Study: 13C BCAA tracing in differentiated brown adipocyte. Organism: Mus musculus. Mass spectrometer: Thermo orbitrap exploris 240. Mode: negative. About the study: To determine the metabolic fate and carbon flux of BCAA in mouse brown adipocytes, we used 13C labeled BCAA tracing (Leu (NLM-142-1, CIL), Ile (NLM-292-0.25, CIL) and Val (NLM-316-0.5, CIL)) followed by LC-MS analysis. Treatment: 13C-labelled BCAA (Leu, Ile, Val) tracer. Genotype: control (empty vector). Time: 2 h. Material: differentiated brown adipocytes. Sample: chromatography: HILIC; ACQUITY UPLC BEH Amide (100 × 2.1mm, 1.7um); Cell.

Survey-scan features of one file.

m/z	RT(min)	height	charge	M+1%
323.0024	1.31	1.0e5	-	-
350.0168	1.31	9.9e4	-	-
214.0333	1.31	9.8e4	-	-
270.0930	1.31	8.9e4	-	-
205.9596	1.31	8.6e4	-	-
179.0561	1.31	8.4e4	-	-
91.0401	1.31	8.4e4	-	-
94.9251	1.31	8.3e4	-	-
293.1411	1.33	8.2e5	-	-
193.0344	1.33	4.8e5	-	-
203.9708	1.33	3.0e5	-	-
236.0275	1.33	2.1e5	-	-
164.0023	1.33	1.9e5	-	-
268.0959	1.33	1.8e5	-	-
364.9874	1.33	1.7e5	-	-
282.0832	1.33	1.4e5	-	-
287.1210	1.33	1.3e5	-	-
254.0980	1.33	1.1e5	-	-
316.0360	1.33	1.1e5	-	-
195.0315	1.33	1.0e5	-	-
277.0877	1.33	9.7e4	-	-
267.0907	1.33	8.4e4	-	-
209.0087	1.33	8.2e4	-	-
299.0822	1.33	7.1e4	-	-
123.9752	1.34	2.1e5	-	-
195.0320	1.34	1.3e5	-	-
309.1151	1.34	1.3e5	-	-
255.0643	1.34	1.3e5	-	-
223.0206	1.34	1.2e5	-	-
336.9892	1.34	1.1e5	-	-
273.1107	1.34	1.1e5	-	-
431.9940	1.34	9.3e4	-	-
355.1703	1.34	9.1e4	-	-
409.0460	1.34	8.6e4	-	-
135.9210	1.34	8.3e4	-	-
220.0535	1.36	9.8e5	-	-
115.0765	1.36	5.7e5	-	-
299.1445	1.36	4.2e5	-	-
158.9774	1.36	3.9e5	-	-
135.0684	1.36	2.8e5	-	-
179.0381	1.36	2.1e5	-	-
225.0865	1.36	1.8e5	-	-
361.2438	1.36	1.2e5	-	-
238.0107	1.36	1.2e5	-	-
219.0874	1.36	9.5e4	-	-
283.1133	1.36	8.6e4	-	-
142.9823	1.36	7.2e4	-	-
172.9579	1.37	3.0e5	-	-
160.9744	1.37	2.4e5	-	-
354.0229	1.37	1.4e5	-	-
216.0756	1.37	1.2e5	-	-
145.0507	1.37	1.1e5	-	-
279.1088	1.37	1.1e5	-	-
135.0627	1.37	9.6e4	-	-
217.8781	1.37	8.1e4	-	-
199.0379	1.39	7.7e5	1	11
297.1289	1.39	3.2e5	-	-
163.0071	1.39	1.6e5	-	-
232.9248	1.39	1.3e5	-	-
202.0982	1.39	1.2e5	-	-
274.0757	1.39	1.1e5	-	-
365.1174	1.39	7.1e4	-	-
124.9716	1.40	1.0e6	-	-
115.0765	1.40	7.0e5	1	6
197.0223	1.40	6.2e5	-	-
159.0663	1.40	1.0e5	-	-
207.0512	1.40	8.8e4	-	-
355.0168	1.42	5.7e5	1	17
202.0604	1.42	4.4e5	-	-
224.0413	1.42	3.1e5	-	-
244.8974	1.42	1.9e5	-	-
199.0193	1.42	1.7e5	-	-
354.0520	1.42	9.9e4	-	-
419.3014	1.42	8.7e4	-	-
279.1450	1.42	8.2e4	-	-
365.0198	1.42	8.0e4	-	-
202.1057	1.42	7.4e4	-	-
317.0994	1.42	6.9e4	-	-
161.0455	1.43	7.2e5	-	-
221.0667	1.43	5.9e5	1	11
79.9573	1.43	3.2e5	-	-
251.1139	1.43	1.8e5	-	-
122.9788	1.43	1.6e5	-	-
282.1099	1.43	1.3e5	-	-
284.1255	1.43	1.1e5	-	-
95.0251	1.43	8.5e4	-	-
416.9051	1.43	8.4e4	-	-
394.9229	1.43	7.2e4	-	-
353.0196	1.44	9.4e5	-	-
163.0612	1.44	5.9e5	-	-
337.0240	1.44	1.4e5	-	-
263.1031	1.44	1.2e5	-	-
178.0156	1.44	1.1e5	-	-
233.0667	1.44	1.1e5	-	-
206.0206	1.44	6.9e4	-	-
71.0139	1.46	3.2e5	-	-
205.0347	1.46	2.9e5	-	-
202.0914	1.46	1.7e5	-	-
357.0138	1.46	1.3e5	-	-
188.9629	1.46	1.2e5	-	-
393.8823	1.46	1.2e5	-	-
168.9893	1.46	9.2e4	-	-
363.0040	1.46	8.6e4	-	-
180.9343	1.46	8.2e4	-	-
351.0040	1.47	7.7e5	1	15
101.0244	1.47	6.9e5	-	-
179.0563	1.47	2.8e5	-	-
149.0455	1.47	1.1e5	-	-
327.0046	1.47	8.5e4	-	-
222.9009	1.47	8.4e4	-	-
265.0752	1.47	7.4e4	-	-
202.0605	1.49	5.5e5	-	-
333.9951	1.49	4.7e5	-	-
158.9391	1.49	3.2e5	-	-
118.0502	1.49	2.3e5	-	-
209.0669	1.49	2.0e5	-	-
124.9800	1.49	1.9e5	-	-
116.0354	1.49	1.5e5	-	-
122.9797	1.49	1.3e5	-	-
134.8947	1.49	1.3e5	-	-
354.9983	1.49	9.0e4	-	-
357.1553	1.49	8.3e4	-	-
266.8785	1.49	7.9e4	-	-
134.0473	1.49	7.3e4	-	-
331.9980	1.50	6.9e5	-	-
308.9942	1.50	3.6e5	1	12
211.0364	1.50	1.1e5	-	-
209.0126	1.50	1.0e5	-	-
190.9428	1.52	8.3e5	-	-
151.0071	1.52	5.5e5	1	7
122.9728	1.52	1.9e5	-	-
276.9297	1.52	1.5e5	-	-
147.0122	1.52	1.3e5	-	-
457.3032	1.52	1.1e5	-	-
144.9579	1.52	1.1e5	-	-
353.9179	1.52	1.0e5	-	-
289.9801	1.52	1.0e5	-	-
179.0376	1.52	9.2e4	-	-
291.9776	1.52	9.1e4	-	-
462.8453	1.52	8.3e4	-	-
120.0540	1.53	5.2e5	-	-
420.8603	1.53	3.5e5	-	-
377.9083	1.53	1.8e5	-	-
113.9914	1.53	1.6e5	-	-
118.0147	1.53	9.3e4	-	-
439.0570	1.53	8.3e4	-	-
339.0039	1.53	8.0e4	-	-
120.0486	1.53	7.0e4	-	-
192.9527	1.55	3.9e5	-	-
277.9235	1.55	2.4e5	-	-
223.9273	1.55	2.2e5	-	-
190.9611	1.55	1.4e5	-	-
80.9652	1.55	1.2e5	-	-
339.1993	1.55	8.5e4	-	-
338.9854	1.55	8.2e4	-	-
308.9051	1.55	7.7e4	-	-
352.8874	1.55	7.4e4	-	-
286.9513	1.55	7.4e4	-	-
509.2889	1.55	7.0e4	-	-
91.0586	1.56	3.8e5	-	-
334.9170	1.56	2.9e5	-	-
225.9640	1.56	2.1e5	-	-
296.9941	1.56	1.4e5	-	-
460.8480	1.56	1.1e5	-	-
246.9588	1.56	9.6e4	-	-
160.9355	1.56	9.5e4	-	-
422.8576	1.56	8.4e4	-	-
121.0315	1.56	8.0e4	-	-
292.9312	1.58	3.0e5	-	-
614.8307	1.58	2.0e5	-	-
202.0953	1.58	1.8e5	-	-
489.8642	1.58	1.4e5	-	-
293.8980	1.58	9.2e4	-	-
407.8865	1.58	9.2e4	-	-
249.9107	1.58	7.8e4	-	-
202.1226	1.58	7.7e4	-	-
484.8927	1.58	7.4e4	-	-
478.8600	1.58	7.4e4	-	-
352.9268	1.58	7.3e4	-	-
618.8247	1.58	7.3e4	-	-
120.0657	1.58	7.1e4	-	-
415.1196	1.59	6.9e5	1	26
418.8633	1.59	6.7e5	-	-
285.1822	1.59	5.1e5	-	-
416.8661	1.59	4.5e5	-	-
79.9573	1.59	2.7e5	-	-
336.9133	1.59	2.5e5	-	-
268.9409	1.59	2.4e5	-	-
202.0932	1.59	2.0e5	-	-
202.0512	1.59	1.7e5	-	-
485.8700	1.59	1.3e5	-	-
190.9621	1.59	1.2e5	-	-
202.1074	1.59	1.1e5	-	-
190.9350	1.59	1.0e5	-	-
630.8047	1.59	9.9e4	-	-
263.1347	1.59	9.8e4	-	-
289.1602	1.59	9.3e4	-	-
188.9261	1.59	9.0e4	-	-
120.0631	1.59	7.6e4	-	-
438.8960	1.59	7.5e4	-	-
